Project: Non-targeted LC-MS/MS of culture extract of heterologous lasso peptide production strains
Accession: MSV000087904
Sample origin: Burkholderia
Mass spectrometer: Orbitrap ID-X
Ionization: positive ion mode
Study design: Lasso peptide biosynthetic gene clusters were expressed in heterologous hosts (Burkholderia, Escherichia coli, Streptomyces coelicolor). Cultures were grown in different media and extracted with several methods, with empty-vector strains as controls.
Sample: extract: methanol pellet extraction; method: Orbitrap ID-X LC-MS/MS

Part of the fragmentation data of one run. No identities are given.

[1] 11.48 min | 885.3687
mz,intensity
91.0547,238
119.0863,999
377.0580,118
455.1037,46
495.1386,43
571.1704,155
611.2036,77
649.2180,227
689.2502,313
729.2798,77
767.2962,338
807.3309,236
885.3768,518

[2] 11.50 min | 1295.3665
mz,intensity
149.0442,260
225.0425,165
281.0514,236
285.0099,525
299.0621,498
341.0186,167
355.0699,999
356.0706,355
357.0682,273
359.0284,576
360.0284,203
371.1018,227
429.0895,294
430.0908,154

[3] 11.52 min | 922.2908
mz,intensity
133.0855,205
149.0444,109
223.0632,91
225.0432,104
268.9785,92
281.0519,181
285.0098,413
299.0623,366
341.0181,150
355.0698,999
359.0287,470
371.1014,265
429.0893,273
445.1210,65

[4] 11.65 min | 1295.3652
mz,intensity
149.0444,256
268.9786,192
281.0515,235
285.0100,580
299.0622,512
341.0186,231
355.0700,999
356.0706,403
357.0681,280
359.0287,584
360.0288,187
371.1020,227
429.0894,330
430.0907,175

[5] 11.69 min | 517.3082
mz,intensity
89.0596,79
171.0206,143
199.0157,87
255.0786,77
293.0591,291
349.1215,596
405.1849,999
461.2480,224

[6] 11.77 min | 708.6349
mz,intensity
87.0452,43
89.0609,999
133.0880,639
177.1151,133
283.1809,61
327.2074,657
383.1496,69
439.2122,290
495.2752,687
551.3398,406
607.4025,336
663.4653,192
708.6383,109

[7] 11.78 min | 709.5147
mz,intensity
89.0608,999
115.0881,120
133.0880,638
134.0905,90
327.2073,450
328.2111,256
439.2128,201
440.2159,207
495.2755,365
496.2786,780
551.3391,131
552.3428,568
608.4060,467
664.4706,393

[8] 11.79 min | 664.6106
mz,intensity
89.0602,999
133.0868,616
177.1135,150
195.1247,64
283.1782,950
383.1438,55
384.1490,53
439.2080,111
440.2114,172
495.2711,131
496.2746,376
552.3383,192
608.4007,127
664.6110,73

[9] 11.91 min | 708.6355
mz,intensity
87.0448,42
89.0609,925
133.0880,646
177.1154,120
239.1520,46
283.1811,94
327.2075,639
383.1489,104
439.2125,415
495.2754,999
551.3397,613
607.4039,490
663.4661,356
708.6437,157

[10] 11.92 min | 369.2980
mz,intensity
61.0485,42
86.0597,52
291.9006,43
369.2993,999

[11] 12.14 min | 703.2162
mz,intensity
87.0454,111
89.0610,999
90.0644,104
133.0882,598
134.0916,102
177.1154,135
223.0681,117
299.0681,106
355.0772,229
356.0779,261
360.0360,119
430.0993,113
503.3165,134
504.3195,155

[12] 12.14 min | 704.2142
mz,intensity
89.0615,999
90.0649,156
133.0888,586
223.0689,195
285.0175,188
299.0701,178
355.0789,414
356.0795,262
357.0768,485
359.0375,196
361.0357,209
373.1093,156
431.0984,188
563.5184,970

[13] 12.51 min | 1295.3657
mz,intensity
149.0450,268
268.9794,211
281.0522,255
285.0114,494
299.0630,465
341.0197,182
355.0709,999
356.0716,397
357.0689,210
359.0290,480
360.0303,201
361.0273,175
371.1020,240
429.0906,326

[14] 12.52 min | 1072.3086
mz,intensity
149.0452,244
281.0518,207
285.0112,474
299.0634,441
300.0639,201
341.0192,201
355.0708,999
356.0716,570
359.0292,483
360.0300,226
371.1024,238
372.1036,160
429.0917,306
430.0907,186

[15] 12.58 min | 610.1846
mz,intensity
91.0572,129
149.0447,136
221.0845,245
239.0951,188
268.9782,102
281.0511,109
281.2954,89
282.2792,211
285.0098,293
299.0619,201
299.3064,95
310.3106,187
355.0697,999
565.5632,89

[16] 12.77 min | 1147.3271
mz,intensity
149.0460,247
281.0548,225
285.0128,456
286.0131,176
299.0650,454
341.0218,221
355.0733,999
356.0741,425
357.0717,325
359.0319,552
360.0328,244
361.0301,223
371.1053,262
429.0941,311

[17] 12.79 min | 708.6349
mz,intensity
87.0453,84
89.0609,769
117.0926,158
133.0880,472
177.1153,100
221.1423,57
239.1535,65
327.2071,191
383.1480,70
439.2118,384
495.2753,999
551.3395,522
607.4031,394
663.4660,337

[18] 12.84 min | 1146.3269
mz,intensity
149.0445,223
281.0515,231
285.0100,470
299.0621,422
341.0182,204
355.0698,999
356.0706,429
357.0681,363
359.0284,503
360.0287,209
361.0264,190
371.1017,239
429.0894,284
430.0902,160

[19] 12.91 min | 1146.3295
mz,intensity
149.0449,161
221.0847,72
223.0638,87
225.0432,113
268.9789,132
281.0517,197
285.0101,396
299.0622,384
341.0183,202
355.0698,999
359.0284,503
371.1014,242
429.0890,332
445.1201,77

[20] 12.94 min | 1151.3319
mz,intensity
149.0441,281
285.0095,478
286.0098,315
287.0074,383
299.0615,476
301.0594,359
355.0690,756
356.0697,700
357.0672,999
358.0675,464
359.0269,371
360.0278,334
361.0255,515
431.0875,316

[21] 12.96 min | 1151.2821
mz,intensity
149.0442,40
285.0099,63
287.0076,48
299.0620,52
301.0594,42
355.0694,102
356.0703,96
357.0678,121
358.0678,61
359.0273,46
360.0280,39
361.0260,60
431.0877,45
1151.2802,999

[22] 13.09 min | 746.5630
mz,intensity
87.0453,131
89.0609,999
131.0723,40
133.0880,637
177.1152,131
221.1423,43
547.3431,221

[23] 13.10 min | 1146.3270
mz,intensity
149.0448,148
221.0845,73
223.0637,83
225.0431,105
268.9787,129
281.0516,191
285.0100,403
299.0621,367
341.0181,205
355.0697,999
359.0283,491
371.1013,245
429.0889,328
445.1200,81

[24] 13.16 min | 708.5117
mz,intensity
383.1486,93
439.2121,355
495.2750,999
551.3394,567
607.4030,457
663.4663,369

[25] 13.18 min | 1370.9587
mz,intensity
383.1407,54
439.2034,231
495.2654,846
551.3278,632
607.3907,644
663.4527,999
708.5099,192

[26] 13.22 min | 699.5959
mz,intensity
83.0867,76
85.1024,103
89.0068,55
97.1026,109
105.0020,999
111.1185,46
357.2891,42
429.3123,135
699.6016,53

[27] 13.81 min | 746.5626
mz,intensity
87.0453,122
89.0609,999
133.0880,625
177.1152,137
547.3431,225

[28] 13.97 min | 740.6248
mz,intensity
87.0453,151
89.0610,999
95.0869,139
101.0613,147
131.0725,81
133.0881,762
151.1506,133
177.1154,125
221.1425,142
239.1535,255
351.2811,117
425.3204,84
499.3575,106
611.4853,153
